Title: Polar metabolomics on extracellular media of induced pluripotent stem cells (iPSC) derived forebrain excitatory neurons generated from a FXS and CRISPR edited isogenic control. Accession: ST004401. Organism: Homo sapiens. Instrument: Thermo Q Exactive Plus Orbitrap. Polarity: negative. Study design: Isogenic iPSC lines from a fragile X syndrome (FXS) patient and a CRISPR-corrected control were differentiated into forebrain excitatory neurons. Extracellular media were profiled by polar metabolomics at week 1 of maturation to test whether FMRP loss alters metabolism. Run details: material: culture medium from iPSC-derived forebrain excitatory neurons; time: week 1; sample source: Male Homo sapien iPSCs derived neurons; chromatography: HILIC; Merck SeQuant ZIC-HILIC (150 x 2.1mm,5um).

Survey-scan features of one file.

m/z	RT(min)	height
126.030	9.48	3.6e4
135.038	9.48	3.0e4
193.064	9.51	5.2e4
115.014	9.51	4.4e4
193.015	9.51	4.3e4
151.039	9.51	3.3e4
221.068	9.51	3.1e4
151.075	9.51	3.0e4
73.028	9.53	1.9e5
95.013	9.53	1.6e5
154.983	9.53	5.2e4
519.227	9.53	3.5e4
140.071	9.53	3.1e4
106.980	9.53	2.9e4
193.044	9.56	2.5e5
176.046	9.56	6.9e4
281.116	9.56	3.1e4
145.013	9.58	7.6e4
637.041	9.58	4.5e4
194.034	9.58	4.5e4
97.162	9.58	3.0e4
307.151	9.58	1.4e5
819.117	9.60	8.1e4
212.949	9.60	5.6e4
620.072	9.60	5.2e4
139.006	9.60	4.7e4
234.991	9.60	3.1e4
388.082	9.63	2.0e5
605.090	9.63	1.3e5
119.034	9.63	5.5e4
295.087	9.63	3.2e4
429.034	9.63	1.7e5
111.019	9.65	2.7e5
74.023	9.65	2.3e5
149.046	9.65	2.1e5
87.007	9.65	2.1e5
213.089	9.65	1.7e5
225.089	9.65	1.7e5
185.083	9.65	1.5e5
129.018	9.65	1.4e5
841.111	9.65	1.4e5
211.073	9.65	1.1e5
292.961	9.65	1.1e5
835.094	9.65	1.1e5
170.046	9.65	9.5e4
226.073	9.65	9.2e4
450.994	9.65	8.3e4
230.105	9.65	8.2e4
148.062	9.65	7.8e4
191.019	9.65	7.7e4
239.105	9.65	7.4e4
182.046	9.65	7.3e4
411.024	9.65	7.2e4
172.051	9.65	6.8e4
218.068	9.65	6.7e4
111.008	9.65	6.7e4
219.088	9.65	6.7e4
223.073	9.65	6.2e4
250.093	9.65	6.1e4
187.073	9.65	5.4e4
330.095	9.65	5.4e4
244.084	9.65	5.0e4
222.078	9.65	4.8e4
239.068	9.65	4.5e4
266.116	9.65	4.5e4
638.040	9.65	4.3e4
257.116	9.65	4.3e4
230.068	9.65	4.2e4
189.041	9.65	4.0e4
249.089	9.65	3.8e4
240.100	9.65	3.4e4
278.116	9.65	3.4e4
200.173	9.65	3.3e4
168.040	9.65	3.2e4
110.071	9.65	3.2e4
221.104	9.65	3.2e4
413.075	9.65	3.2e4
280.096	9.65	3.1e4
279.100	9.65	3.1e4
270.100	9.65	3.0e4
168.077	9.65	3.0e4
141.030	9.65	2.9e4
619.068	9.66	2.3e5
296.013	9.66	5.0e4
187.062	9.68	2.5e5
110.035	9.68	2.4e5
95.013	9.68	2.1e5
210.078	9.68	1.8e5
116.024	9.68	1.7e5
117.020	9.68	1.4e5
99.008	9.68	1.4e5
135.055	9.68	1.4e5
164.046	9.68	1.3e5
123.019	9.68	1.2e5
134.071	9.68	1.2e5
169.051	9.68	1.0e5
155.035	9.68	9.9e4
199.062	9.68	9.2e4
241.084	9.68	8.5e4
255.100	9.68	7.8e4
